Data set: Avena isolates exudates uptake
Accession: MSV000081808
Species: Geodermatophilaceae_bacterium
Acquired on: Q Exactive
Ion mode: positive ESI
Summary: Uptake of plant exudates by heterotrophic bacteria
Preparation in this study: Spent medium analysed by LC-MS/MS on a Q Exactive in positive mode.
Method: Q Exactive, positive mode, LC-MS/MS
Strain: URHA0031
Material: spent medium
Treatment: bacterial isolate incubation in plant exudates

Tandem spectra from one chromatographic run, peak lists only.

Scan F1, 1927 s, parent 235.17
MZ	RelativeIntensity
81.8959	1
128.9542	12
144.9938	8
168.1164	2
179.1070	4
235.1699	100

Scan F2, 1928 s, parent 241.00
MZ	RelativeIntensity
61.0099	6
213.9930	100
223.9777	39
232.0044	70

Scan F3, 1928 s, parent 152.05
MZ	RelativeIntensity
58.0662	14
59.0740	21
60.0773	1
71.0305	1
75.9091	1
89.8874	1
95.0864	1
152.0478	100

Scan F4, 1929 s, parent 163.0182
MZ	RelativeIntensity
79.0023	4
105.0342	39
121.0086	7
126.1667	4
136.9505	7
139.0188	8
163.0188	100

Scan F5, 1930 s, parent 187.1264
MZ	RelativeIntensity
83.0865	16
88.0224	97
105.0489	3
128.9538	3
130.9390	8
142.0689	6
163.0187	36
164.0223	6
181.0294	36
182.0329	3
187.1270	100

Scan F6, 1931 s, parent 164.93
MZ	RelativeIntensity
119.0197	32
124.0250	7
137.9118	5
142.0353	100
143.0360	6
160.0455	7
164.9309	99

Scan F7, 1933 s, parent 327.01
MZ	RelativeIntensity
51.0498	2
94.9358	2
98.9850	100
174.9927	49
190.9139	2
251.0009	12

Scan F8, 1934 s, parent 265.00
MZ	RelativeIntensity
223.9777	40
241.9882	100
256.0035	24

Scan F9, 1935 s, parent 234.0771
MZ	RelativeIntensity
88.0226	6
112.0739	24
128.9542	30
144.9935	90
205.1235	5
234.0774	100

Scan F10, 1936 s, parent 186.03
MZ	RelativeIntensity
88.0225	26
121.0080	2
139.0185	4
163.0186	93
164.0220	2
181.0293	100

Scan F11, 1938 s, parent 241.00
MZ	RelativeIntensity
185.1586	9
213.9939	100
223.9781	48
232.0029	67

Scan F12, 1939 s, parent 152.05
MZ	RelativeIntensity
58.0662	12
59.0741	14
134.8332	1
152.0478	100

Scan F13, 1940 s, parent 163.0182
MZ	RelativeIntensity
64.9315	4
105.0343	38
121.0083	5
135.0806	4
139.0189	9
163.0186	100

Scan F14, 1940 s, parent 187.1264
MZ	RelativeIntensity
83.0864	13
88.0224	100
105.0488	6
130.9389	4
142.0686	6
163.0187	35
164.0222	5
181.0293	34
182.0317	2
187.1268	100

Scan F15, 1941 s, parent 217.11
MZ	RelativeIntensity
53.9700	4
111.0447	22
129.0546	6
134.1456	5
144.9935	22
155.0709	48
158.0817	6
173.0814	49
217.1073	100

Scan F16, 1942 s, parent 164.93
MZ	RelativeIntensity
62.9826	8
106.9160	6
108.9713	6
119.0197	25
142.0356	100
147.0458	7
160.0461	25
164.9309	92

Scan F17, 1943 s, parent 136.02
MZ	RelativeIntensity
62.9828	3
126.9786	3
136.0220	100

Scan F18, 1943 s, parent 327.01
MZ	RelativeIntensity
98.9849	100
174.9927	52
184.9357	2
251.0003	26
253.0970	2

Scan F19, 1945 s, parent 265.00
MZ	RelativeIntensity
223.9776	41
241.9883	100
256.0041	29

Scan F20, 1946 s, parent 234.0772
MZ	RelativeIntensity
59.9165	5
112.0740	18
128.9542	40
144.9934	91
149.0609	5
205.1237	5
234.0775	100

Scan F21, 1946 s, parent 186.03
MZ	RelativeIntensity
83.0864	4
88.0224	31
121.0081	3
139.0183	4
163.0186	100
181.0293	99

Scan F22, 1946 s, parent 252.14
MZ	RelativeIntensity
59.0500	4
69.0347	4
98.9849	100
104.1078	61
132.1024	8
174.9944	5
185.7858	4
223.9772	9
241.9890	33

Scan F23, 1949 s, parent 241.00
MZ	RelativeIntensity
66.9212	10
154.1816	10
213.9935	100
223.9776	65
232.0042	90

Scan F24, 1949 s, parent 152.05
MZ	RelativeIntensity
58.0663	14
59.0741	21
60.9212	1
89.0607	1
152.0479	100

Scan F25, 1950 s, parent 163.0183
MZ	RelativeIntensity
58.0534	3
65.0686	4
105.0343	35
121.0081	6
139.0186	16
163.0186	100

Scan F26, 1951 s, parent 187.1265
MZ	RelativeIntensity
83.0864	12
88.0225	91
105.0497	2
128.9541	2
130.9393	6
139.0188	2
142.0689	3
163.0186	38
164.0220	6
181.0293	33
182.0330	6
187.1270	100

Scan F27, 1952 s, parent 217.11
MZ	RelativeIntensity
111.0449	24
127.0582	4
130.0328	6
144.9933	23
155.0709	39
173.0816	44
212.8685	5
217.1075	100

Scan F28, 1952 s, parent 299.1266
MZ	RelativeIntensity
130.9393	31
139.1800	4
150.1704	4
175.1530	4
187.0018	100
243.0647	17
270.9431	4

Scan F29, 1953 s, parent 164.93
MZ	RelativeIntensity
119.0196	30
137.0301	8
142.0355	100
160.0459	14
164.9308	97

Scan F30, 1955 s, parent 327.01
MZ	RelativeIntensity
98.9850	100
174.9929	46
251.0018	20
284.2830	3

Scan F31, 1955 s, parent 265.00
MZ	RelativeIntensity
223.9775	43
241.9881	100
256.0038	31

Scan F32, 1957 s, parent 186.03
MZ	RelativeIntensity
83.0865	2
88.0224	27
121.0085	5
139.0187	5
163.0187	98
181.0293	100

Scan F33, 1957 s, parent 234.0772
MZ	RelativeIntensity
57.0710	3
88.0228	5
112.0738	29
128.9542	30
144.9934	79
149.0605	5
179.1078	5
205.1231	8
234.0771	100

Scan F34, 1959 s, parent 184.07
MZ	RelativeIntensity
50.9629	2
60.0820	3
86.0974	23
89.8993	2
125.0004	16
142.8220	3
144.9898	3
184.0740	100

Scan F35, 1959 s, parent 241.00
MZ	RelativeIntensity
62.9543	8
77.0964	9
137.1442	9
170.9055	9
213.9936	100
223.9780	57
232.0039	66

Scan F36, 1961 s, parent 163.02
MZ	RelativeIntensity
56.9081	3
105.0343	33
121.0084	4
139.0188	7
144.0665	5
163.0189	100

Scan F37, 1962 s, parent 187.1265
MZ	RelativeIntensity
83.0864	15
88.0224	100
105.0485	3
128.9541	2
130.9390	4
139.0188	2
142.0689	7
163.0187	40
164.0212	6
181.0293	40
182.0323	7
187.1269	94

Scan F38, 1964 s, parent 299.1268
MZ	RelativeIntensity
120.1182	4
130.9393	53
153.0141	7
171.9213	4
187.0018	100
243.0645	18

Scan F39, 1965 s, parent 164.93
MZ	RelativeIntensity
62.9830	8
119.0196	29
137.0310	6
142.0355	96
142.8982	5
160.0456	7
164.9307	100

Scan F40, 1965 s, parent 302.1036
MZ	RelativeIntensity
113.0604	32
144.9932	60
147.0375	7
180.1006	12
188.9970	9
229.2259	8
302.1040	100

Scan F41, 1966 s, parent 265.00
MZ	RelativeIntensity
196.9652	3
223.9778	48
241.9883	100
256.0042	27

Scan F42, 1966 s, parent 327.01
MZ	RelativeIntensity
58.9816	2
98.9850	100
99.1191	2
103.0443	2
128.9537	4
174.9928	58
251.0005	18

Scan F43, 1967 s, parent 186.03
MZ	RelativeIntensity
88.0225	29
130.9391	3
139.0189	2
163.0187	92
181.0293	100

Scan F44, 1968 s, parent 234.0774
MZ	RelativeIntensity
57.0712	3
85.0962	3
112.0741	18
128.9540	24
144.9936	85
149.0601	4
155.1355	4
179.1076	6
205.1232	7
234.0776	100

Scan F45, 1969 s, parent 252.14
MZ	RelativeIntensity
59.0502	5
98.9851	100
104.1078	50
116.1031	4
132.1023	6
223.9776	6
241.9893	28
242.9929	4

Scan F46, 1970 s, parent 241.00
MZ	RelativeIntensity
53.9145	7
80.9414	8
213.9934	100
223.9769	37
232.0043	64

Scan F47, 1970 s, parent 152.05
MZ	RelativeIntensity
58.0663	15
59.0741	18
106.0665	1
152.0479	100

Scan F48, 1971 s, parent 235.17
MZ	RelativeIntensity
112.0742	3
128.9539	12
144.9935	13
179.1075	6
235.1701	100

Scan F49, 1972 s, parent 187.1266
MZ	RelativeIntensity
57.0709	2
83.0865	14
88.0225	93
105.0490	6
128.9541	3
130.9391	8
139.0188	2
142.0690	2
163.0189	36
164.0224	6
181.0295	39
182.0328	8
187.1270	100

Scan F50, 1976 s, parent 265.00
MZ	RelativeIntensity
223.9776	39
241.9883	100
256.0038	29

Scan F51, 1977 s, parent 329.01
MZ	RelativeIntensity
78.0688	2
94.0632	3
98.9851	100
174.9934	32
176.9907	11
227.1659	2
252.9984	12
307.0271	3
314.7923	3

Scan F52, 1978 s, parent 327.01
MZ	RelativeIntensity
68.9441	3
98.9850	100
174.9928	53
212.8770	3
233.8261	2
251.0004	21
327.0107	3

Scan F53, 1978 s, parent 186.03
MZ	RelativeIntensity
83.0866	4
88.0224	25
139.0186	5
163.0188	100
181.0294	95

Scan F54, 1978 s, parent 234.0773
MZ	RelativeIntensity
88.0227	5
112.0740	22
128.9543	25
144.9936	79
145.9962	3
234.0774	100

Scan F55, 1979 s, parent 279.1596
MZ	RelativeIntensity
57.0710	4
113.0602	17
149.0239	100
167.0350	8

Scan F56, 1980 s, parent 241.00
MZ	RelativeIntensity
50.9246	8
141.8669	9
213.9929	100
223.9779	65
232.0040	68

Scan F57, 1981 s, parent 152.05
MZ	RelativeIntensity
58.0662	11
59.0741	18
90.0223	1
152.0478	100

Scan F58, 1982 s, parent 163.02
MZ	RelativeIntensity
77.9734	3
89.0614	4
105.0342	32
121.0086	8
129.1447	4
139.0184	9
163.0189	100

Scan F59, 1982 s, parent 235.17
MZ	RelativeIntensity
57.0711	2
112.0739	2
128.9539	13
129.0262	2
144.9932	11
170.8293	1
179.1078	6
235.1700	100

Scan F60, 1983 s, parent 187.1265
MZ	RelativeIntensity
83.0862	12
88.0224	93
128.9538	3
130.9387	3
142.0686	3
163.0187	34
164.0221	6
181.0293	32
182.0322	6
187.1269	100
